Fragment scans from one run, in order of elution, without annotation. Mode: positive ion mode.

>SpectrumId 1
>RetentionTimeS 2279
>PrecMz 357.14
174.98	24
194.99	38
203.09	42
215.10	43
221.18	67
229.08	38
235.01	26
243.18	52
247.15	86
249.08	23
261.08	57
275.13	30
321.25	41
339.18	100

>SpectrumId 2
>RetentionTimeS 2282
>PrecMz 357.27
161.08	21
175.21	14
189.14	16
206.82	14
214.99	43
221.07	43
229.05	28
235.04	29
243.04	50
247.00	66
260.98	43
275.15	49
321.11	33
339.09	100

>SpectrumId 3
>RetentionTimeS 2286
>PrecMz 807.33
410.23	10
430.69	9
431.83	5
450.38	3
454.90	7
455.66	15
472.07	5
665.68	7
715.40	6
762.67	4
788.13	20
788.93	8
789.63	5
807.69	100

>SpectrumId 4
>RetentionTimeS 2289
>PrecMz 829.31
437.26	100
447.10	2
470.56	6
473.51	9
474.61	11
476.20	17
476.94	18
478.05	5
478.75	3
531.03	2
713.42	3
747.15	3
829.24	9

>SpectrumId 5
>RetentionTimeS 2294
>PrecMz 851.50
436.50	21
437.27	100
474.61	13
477.33	70
505.41	7
609.54	11
724.94	6
761.23	9
765.51	5
782.23	17
789.56	18
832.24	26
834.58	5
851.50	100

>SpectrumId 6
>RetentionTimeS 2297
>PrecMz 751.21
371.07	6
388.24	9
482.02	13
543.30	7
593.29	6
663.69	9
677.36	10
692.91	13
713.86	13
715.47	18
723.15	8
733.56	17
749.59	15
751.58	100

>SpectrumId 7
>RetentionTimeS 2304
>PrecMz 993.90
466.35	8
637.05	14
733.65	8
757.14	7
791.40	24
848.38	19
863.47	6
867.52	6
935.90	2
949.24	6
975.73	6
993.51	100

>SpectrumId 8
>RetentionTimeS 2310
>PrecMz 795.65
449.33	3
535.33	4
700.65	3
709.71	5
710.69	4
736.22	5
745.92	3
747.09	9
751.33	5
755.32	4
776.95	10
778.41	4
793.92	7
795.57	100

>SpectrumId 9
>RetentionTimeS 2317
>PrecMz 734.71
353.73	2
458.92	4
466.29	16
478.32	2
492.27	3
531.11	2
617.40	2
684.16	2
688.50	3
691.52	7
694.51	2
716.11	4
717.00	6
734.48	100

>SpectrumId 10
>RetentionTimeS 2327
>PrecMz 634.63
254.74	4
294.17	1
332.11	2
378.21	2
406.30	5
455.44	2
476.17	1
518.33	1
521.85	4
565.68	3
589.89	2
593.95	5
602.61	4
634.55	100

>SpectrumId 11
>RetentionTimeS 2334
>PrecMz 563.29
185.07	11
251.17	5
252.92	17
270.98	6
292.63	4
369.17	21
370.25	5
379.11	100
380.12	8
455.16	66
456.30	6
477.23	27
478.07	9
563.36	60

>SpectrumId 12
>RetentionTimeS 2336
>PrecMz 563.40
185.21	10
252.95	12
271.00	15
340.66	12
368.90	11
379.08	100
380.17	8
405.54	9
454.92	22
456.17	9
477.18	44
495.08	5
546.33	6
563.32	35

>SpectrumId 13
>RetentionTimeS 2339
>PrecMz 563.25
184.68	9
252.86	9
270.97	7
299.26	4
311.43	6
369.21	15
379.07	100
380.13	14
454.09	6
455.07	36
456.11	14
477.09	11
517.40	5
563.19	63

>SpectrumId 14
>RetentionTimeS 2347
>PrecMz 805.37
438.25	4
500.90	5
504.09	4
511.70	6
694.72	4
720.55	5
747.20	4
766.36	3
768.58	7
769.55	7
786.52	4
787.59	8
795.87	14
805.49	100

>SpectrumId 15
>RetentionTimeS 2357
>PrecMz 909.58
360.81	3
579.34	3
618.40	3
638.95	2
672.74	3
805.21	3
841.05	4
841.72	3
865.48	2
873.37	4
881.68	4
890.63	4
909.21	46
909.89	100

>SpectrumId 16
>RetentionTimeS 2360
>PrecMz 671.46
252.99	2
314.86	3
333.07	10
401.11	100
401.86	5
563.34	8
585.24	13
586.27	2
671.31	13

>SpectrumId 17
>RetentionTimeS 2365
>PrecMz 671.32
333.21	4
401.13	100
477.23	4
499.20	3
504.49	3
515.07	3
563.10	17
585.23	11
621.06	4
627.62	4
635.10	6
653.48	4
671.43	29

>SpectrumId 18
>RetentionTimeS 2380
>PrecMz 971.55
583.32	5
714.70	6
729.90	6
737.46	4
754.30	6
777.06	9
810.58	5
890.67	7
941.41	6
944.59	5
951.47	7
953.40	13
954.65	5
971.77	100

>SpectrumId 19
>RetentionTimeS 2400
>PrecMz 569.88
255.33	37
333.03	28
369.22	39
425.15	30
443.15	29
452.20	27
458.20	27
497.29	26
509.01	27
526.03	40
534.09	45
551.36	100
552.49	76
560.07	27

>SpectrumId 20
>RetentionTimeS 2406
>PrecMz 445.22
211.55	28
229.51	16
244.94	61
247.37	21
286.71	31
307.33	11
349.24	16
364.91	34
373.20	52
381.08	40
386.84	22
408.38	11
416.93	42
445.32	100

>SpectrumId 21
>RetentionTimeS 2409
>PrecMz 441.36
314.93	100
335.33	5
342.30	14
354.00	19
354.90	23
370.87	6
397.84	8
415.97	3
441.25	45

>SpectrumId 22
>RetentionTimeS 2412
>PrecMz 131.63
113.92	100
131.67	64

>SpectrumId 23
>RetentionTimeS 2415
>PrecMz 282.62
113.03	24
123.05	58
124.30	28
169.15	56
211.51	46
238.95	41
240.46	95
241.75	45
253.06	30
257.54	39
258.76	100
265.07	53
268.86	59
277.12	43

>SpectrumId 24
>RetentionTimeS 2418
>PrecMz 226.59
134.86	11
143.07	24
171.04	6
180.06	9
184.22	17
188.55	14
189.49	16
202.66	7
203.63	45
208.76	33
213.10	6
220.68	71
222.04	53
226.67	100

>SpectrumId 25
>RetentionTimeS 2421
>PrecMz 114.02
71.83	41
72.78	66
90.69	22
100.82	100

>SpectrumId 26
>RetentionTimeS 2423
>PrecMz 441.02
175.09	4
315.10	100
323.99	4
352.87	5
353.66	45
354.59	14
355.70	20
385.03	4
409.09	12
413.08	12
441.09	98

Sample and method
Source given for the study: lichen-associated bacterial communities
Instrument: Ion trap LC/MS Thermo
Preparation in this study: Bacterial extracts analysed by LC-MS on a Thermo ion trap instrument in positive ionisation mode.
Run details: method: positive mode, ion trap LC-MS
Data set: lichen-associated bacterial communities extracts positive mode
